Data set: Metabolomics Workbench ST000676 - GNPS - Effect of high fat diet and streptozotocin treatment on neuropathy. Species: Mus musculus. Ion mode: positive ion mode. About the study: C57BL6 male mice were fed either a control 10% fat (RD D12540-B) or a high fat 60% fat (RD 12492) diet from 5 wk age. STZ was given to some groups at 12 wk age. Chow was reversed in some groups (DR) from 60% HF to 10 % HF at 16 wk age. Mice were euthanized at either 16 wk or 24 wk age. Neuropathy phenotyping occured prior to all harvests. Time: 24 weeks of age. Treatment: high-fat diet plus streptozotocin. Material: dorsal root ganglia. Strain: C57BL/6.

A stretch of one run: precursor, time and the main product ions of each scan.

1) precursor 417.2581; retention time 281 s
strong (>30%): 361.1962 417.2570
medium (5-30%): 249.0678 305.1272 361.2324 400.3497
weak (<5%): 57.0722 399.3294

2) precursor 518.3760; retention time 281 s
strong (>30%): 361.1944 417.2525 473.3158 518.3757
medium (5-30%): 305.1281 360.3205 381.3061 483.3717
weak (<5%): 381.2835 441.3235 501.3627

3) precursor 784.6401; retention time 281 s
strong (>30%): 473.3144 784.6359
medium (5-30%): 361.1911 417.2565

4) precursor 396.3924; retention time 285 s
strong (>30%): 59.0631 396.3887
medium (5-30%): 88.1111 118.1195 254.2922 338.3327 363.3479 378.3771 378.3956 378.4160 379.3472
weak (<5%): 67.0555 193.0082 248.9713 271.3171

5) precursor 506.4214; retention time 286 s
strong (>30%): 88.1125 377.1805 489.3170
medium (5-30%): 265.0636 321.1190 321.1332 433.2357 433.2520
weak (<5%): 321.1491 433.2206 433.2741 465.3233

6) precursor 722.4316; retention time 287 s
strong (>30%): 722.4216
medium (5-30%): 102.1277 291.2285 565.2565 607.5572 621.2908 705.4564
weak (<5%): 133.0854 184.0676 397.2982 413.2723 442.3007 444.3750 607.5291 705.4892 705.5192

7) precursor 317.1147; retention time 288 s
strong (>30%): 317.1158
medium (5-30%): 102.1250 256.9597 256.9738
weak (<5%): 59.0599 98.9759 235.0580 272.9177

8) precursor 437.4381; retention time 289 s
strong (>30%): 377.1228 420.3202 437.4346
medium (5-30%): 88.1101 123.1087 149.0244 165.1583 217.0607 261.0427 350.3423 378.1588 392.2865 392.3031 420.3895 420.4479
weak (<5%): 128.1491 150.0275 235.0647 293.1688 336.1838 381.3054 419.4197

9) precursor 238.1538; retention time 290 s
strong (>30%): 84.0819 137.0374 139.0881 154.0667 155.0489 175.0860 178.1237 179.0839 179.1613 193.1515 196.1079 221.1547
medium (5-30%): 59.0494 154.0952 196.1477

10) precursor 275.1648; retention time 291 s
strong (>30%): 154.9710 168.9450 256.9630 257.2735
medium (5-30%): 88.1104 98.9763 113.9488 128.9516 131.0875 131.9599 214.8921 257.1726

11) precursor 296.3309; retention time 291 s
strong (>30%): 149.0233
medium (5-30%): 205.0861 279.1591 296.3300
weak (<5%): 121.0293

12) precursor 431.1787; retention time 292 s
strong (>30%): 431.1802
medium (5-30%): 296.3019 414.3711 415.1455 416.1562
weak (<5%): 71.0863 75.0426 85.0639 95.0816 175.1075 191.0915 295.2961 354.3314 413.3546

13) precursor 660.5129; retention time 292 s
strong (>30%): 184.0724 270.3141 660.5156

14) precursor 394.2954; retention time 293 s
strong (>30%): 150.0269 151.0264 377.2760 394.2987
medium (5-30%): 116.1497 127.0712 149.0242 152.0290 169.0381 195.1179 377.3223
weak (<5%): 57.0718 83.0987 116.1412 125.0980 149.0109 168.0378 281.1637 284.3274 307.1666 376.3893 377.2572

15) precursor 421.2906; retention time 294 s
strong (>30%): 251.0808 308.1574 309.1626 326.0429 350.2007
medium (5-30%): 57.0731 71.0873 127.1481 149.0230 150.0258 151.0312 223.0929 252.0922 277.1711 292.1367 403.3970

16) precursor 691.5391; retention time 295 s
strong (>30%): 301.1410 413.2661
medium (5-30%): 184.0730 691.5397

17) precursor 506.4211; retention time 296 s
strong (>30%): 377.2146 433.2786 489.3404 506.4254
medium (5-30%): 88.1128 319.1519 320.1523 321.1425 376.2112 432.2691
weak (<5%): 375.2064

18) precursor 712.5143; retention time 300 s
strong (>30%): 712.5147
medium (5-30%): 88.1103 322.3478 630.4483
weak (<5%): 310.3117 571.3427 571.3764 695.5648

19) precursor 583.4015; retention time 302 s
strong (>30%): 97.0757 309.2677 310.2788 425.3210 496.4379 525.4636 525.5089 565.5768
medium (5-30%): 59.0659 115.0879 296.3201 425.3443

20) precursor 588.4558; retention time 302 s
strong (>30%): 588.4522
medium (5-30%): 102.1279 310.3457 425.3976
weak (<5%): 120.9681 164.0061 198.1182 243.1781 310.2962 310.3105 431.2800 530.4206 537.4163 545.3536 553.4567

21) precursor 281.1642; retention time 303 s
strong (>30%): 149.0230 150.0259 151.0287
medium (5-30%): 206.0902 207.0915 281.1659
weak (<5%): 121.0270 122.0312 123.0350 205.0854

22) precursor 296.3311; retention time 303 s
strong (>30%): 149.0228 296.3314
medium (5-30%): 205.0853 279.1588
weak (<5%): 121.0286

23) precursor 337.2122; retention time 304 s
strong (>30%): 59.0628 337.2105
weak (<5%): 71.0870 81.0687 267.2664 319.3368

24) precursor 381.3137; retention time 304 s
strong (>30%): 102.1292 103.1313 245.2275 340.3520
medium (5-30%): 59.0626 149.0217 155.0832 173.0996 256.2970 294.3135 363.3161 363.3780
weak (<5%): 57.0760 60.0843 88.1105 95.0898 103.0851 133.1015

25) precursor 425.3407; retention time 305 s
strong (>30%): 425.3359
medium (5-30%): 88.1136 313.1801 338.3293 338.3573 366.3666 367.3721 369.2549 407.3667 408.4022
weak (<5%): 59.0635 207.1757 240.1506 283.3242 299.3228 337.2657 408.3751

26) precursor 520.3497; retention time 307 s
strong (>30%): 503.3292
medium (5-30%): 251.0462 307.1102 363.1679 391.1972 447.2662 520.3419
weak (<5%): 88.1131

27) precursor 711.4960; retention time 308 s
strong (>30%): 711.4877
weak (<5%): 59.0595 59.0680 104.0962 321.3276 356.3892 433.3595

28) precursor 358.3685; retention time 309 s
strong (>30%): 340.3843
medium (5-30%): 254.2839 256.2990 272.2934 341.0889 341.3604
weak (<5%): 256.9607 338.3793

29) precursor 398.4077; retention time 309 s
strong (>30%): 380.4272
medium (5-30%): 59.0629 296.3472 310.3112 324.3532 342.3247 345.3523 381.2768 381.3319 381.3716 381.3976
weak (<5%): 97.0620 102.1288 357.1438

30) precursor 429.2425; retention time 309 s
strong (>30%): 429.2382
medium (5-30%): 165.0867 324.9598 384.3821 411.3934
weak (<5%): 59.0635 59.0688 109.0977 191.1089 371.3597 383.3297 412.3665

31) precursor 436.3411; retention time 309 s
strong (>30%): 149.0242 391.2853 436.3354
medium (5-30%): 167.0327 217.0532 261.0456 275.1648 279.1623 348.3180 366.3645 376.3964 377.1147 377.1263 419.2949 419.3181 419.3565 419.3854 419.4114
weak (<5%): 113.1295 127.1476 418.3151 418.3642

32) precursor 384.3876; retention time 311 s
strong (>30%): 384.3904
medium (5-30%): 282.3170 296.2948 367.3678
weak (<5%): 59.0517 62.0620 72.0826 112.1071 298.3134 301.1410 302.1425 310.3096 313.3241 326.3345 327.3431 338.3788 349.3522 366.3250 366.3717 366.3995

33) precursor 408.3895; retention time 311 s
strong (>30%): 149.0218 391.2837
medium (5-30%): 167.0317 279.1581 408.3893
weak (<5%): 113.1305 121.0280

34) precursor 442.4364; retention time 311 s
strong (>30%): 59.0623 442.4369
medium (5-30%): 59.0720 88.1124 254.2856 282.3081 296.3010 327.2857 368.3643 369.3836 384.3898 407.3531 424.4125 425.3057 425.3465 425.3936 425.4256
weak (<5%): 102.1244 123.1121 128.0659 384.3643 425.3587

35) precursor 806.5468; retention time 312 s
strong (>30%): 708.5778 806.5494
medium (5-30%): 262.2556 528.5179 546.5260 726.5763 726.6029
weak (<5%): 184.0757 564.5244 621.5372 708.5280 726.5525 788.5354

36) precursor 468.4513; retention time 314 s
strong (>30%): 59.0624 451.4488 468.4523
medium (5-30%): 85.1006 88.1134 123.1194 133.0836 180.1664 283.1675 283.1838 338.3751 381.3942 434.4053 436.3284 450.4270 450.4474 450.4767 451.3718 451.3998
weak (<5%): 83.0912 165.1615 198.0868

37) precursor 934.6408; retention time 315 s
strong (>30%): 934.6423
medium (5-30%): 527.3004 581.2379 637.3035 693.3658 731.4148 749.4274 805.4901
weak (<5%): 415.1776 471.2414 563.2321 583.3665 619.2926 639.4255 675.3547 760.5853 787.4843 843.5356 861.5524 899.6094 917.6031

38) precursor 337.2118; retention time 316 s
strong (>30%): 59.0625 337.2121
weak (<5%): 279.0915

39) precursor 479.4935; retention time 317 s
strong (>30%): 479.4943
medium (5-30%): 88.1132 140.1431
weak (<5%): 58.0664 88.0826 89.1152 312.3528 364.2960 391.2883 421.4130 438.3250 445.3714

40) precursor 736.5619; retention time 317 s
strong (>30%): 678.5038 736.5612
medium (5-30%): 184.0733
weak (<5%): 595.4756

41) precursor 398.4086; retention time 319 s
strong (>30%): 59.0632 340.3544 380.4250
medium (5-30%): 310.3164 312.3626 338.3833 380.3851 381.3675 381.3857
weak (<5%): 334.3483 381.4050

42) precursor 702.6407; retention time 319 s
strong (>30%): 184.0723 312.3624
medium (5-30%): 185.0751
weak (<5%): 684.5541

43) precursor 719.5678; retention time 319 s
strong (>30%): 719.5665
medium (5-30%): 184.0736 282.2828 604.5527
weak (<5%): 281.2637 283.2833 301.1409 312.3650 313.3664 339.2915 340.2907 340.3027 340.4144 380.3675 380.3945 441.2997 497.2690 497.2878 683.5441 701.5329 702.5187 702.5819

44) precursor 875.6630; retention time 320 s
strong (>30%): 690.6423 701.5578 875.6633
medium (5-30%): 184.0719 312.3577
weak (<5%): 598.5532 599.4875 689.6377 689.6623 817.5040 859.5306

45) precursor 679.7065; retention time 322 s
strong (>30%): 340.3572 679.7078
medium (5-30%): 184.0722

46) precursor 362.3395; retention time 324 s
strong (>30%): 362.3368
medium (5-30%): 309.2287 327.2518 327.2864 345.2723
weak (<5%): 95.0897 107.0895 147.1188 165.1233 185.1163 253.2448 260.9461 277.2103 277.2268 327.2170

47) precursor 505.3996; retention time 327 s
strong (>30%): 505.4036
medium (5-30%): 59.0626
weak (<5%): 487.4796 488.3072

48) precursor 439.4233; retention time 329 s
strong (>30%): 88.1103 169.0880 352.3690 381.3882 421.3849 421.3959 439.4174
medium (5-30%): 57.0743 81.0688 95.0836 97.1001 404.1245 422.3980 422.4271
weak (<5%): 59.0646

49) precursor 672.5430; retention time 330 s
strong (>30%): 264.2708 492.4815 654.5311 672.5519
medium (5-30%): 282.3182 326.3782 369.3521 474.4554 474.4702 510.4794
weak (<5%): 302.1569 305.3179 467.3992 637.4783 655.4465 655.4628

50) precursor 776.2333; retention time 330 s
strong (>30%): 355.0660 371.1024 593.4514 717.4490 776.2252
medium (5-30%): 184.0736 223.0602 266.9984 281.0520 312.3606 341.0119 429.0779 445.1245 503.1143 519.1445 591.5338 741.1611 741.2006
weak (<5%): 146.9829 297.0809 341.0399 385.3807

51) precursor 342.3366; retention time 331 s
strong (>30%): 282.3153 301.1409 342.3405
medium (5-30%): 58.0680

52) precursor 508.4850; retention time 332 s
strong (>30%): 508.4887
medium (5-30%): 59.0626 238.1348 367.2920
weak (<5%): 118.1249 312.3701

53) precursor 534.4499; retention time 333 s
strong (>30%): 88.1127 534.4515
medium (5-30%): 419.2224 499.2024 517.3480
weak (<5%): 211.1316 256.2929 362.1549 363.1636 363.1857 376.3701 439.1161 475.3243 476.4513

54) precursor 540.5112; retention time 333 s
strong (>30%): 59.0616 88.1078 165.0856 253.1100 326.3749 452.4177 522.5487 523.3323 523.4199
medium (5-30%): 60.0684 184.0754 191.0934 312.3502 314.3652 354.3674 468.4074 523.3718 523.4832

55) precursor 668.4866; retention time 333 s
strong (>30%): 301.1401 390.3359 668.4817
medium (5-30%): 313.3650 320.2893 326.3826 633.5493 651.4948
weak (<5%): 314.3702

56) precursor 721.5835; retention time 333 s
strong (>30%): 721.5767
medium (5-30%): 184.0724 368.3518
weak (<5%): 185.0744 282.3145 326.3404 354.3733 368.4264

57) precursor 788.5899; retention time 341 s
strong (>30%): 603.5256 730.5356
medium (5-30%): 184.0722 602.5220
weak (<5%): 601.5211

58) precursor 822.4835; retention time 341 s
strong (>30%): 637.5182 822.4836
medium (5-30%): 735.4196
weak (<5%): 184.0657 298.3485 326.3659 354.3970 385.2711 623.4940 637.4930 642.5706 649.5215 740.5615 763.5871 764.5165

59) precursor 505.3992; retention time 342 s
strong (>30%): 505.3965
medium (5-30%): 59.0621 429.3895 447.4010
weak (<5%): 283.3150 300.3580

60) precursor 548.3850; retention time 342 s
strong (>30%): 363.1714 419.2332 475.2945
medium (5-30%): 282.3164 307.1086 472.4202 490.4243 548.3927
weak (<5%): 251.0444 324.3252 531.4223

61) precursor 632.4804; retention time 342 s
strong (>30%): 354.4089 632.4733
medium (5-30%): 102.1286 298.3475 299.3499

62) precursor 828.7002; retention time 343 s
strong (>30%): 298.3460 828.7003

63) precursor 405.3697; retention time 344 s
strong (>30%): 405.3705
medium (5-30%): 251.1978 293.2453
weak (<5%): 209.1509 298.3485
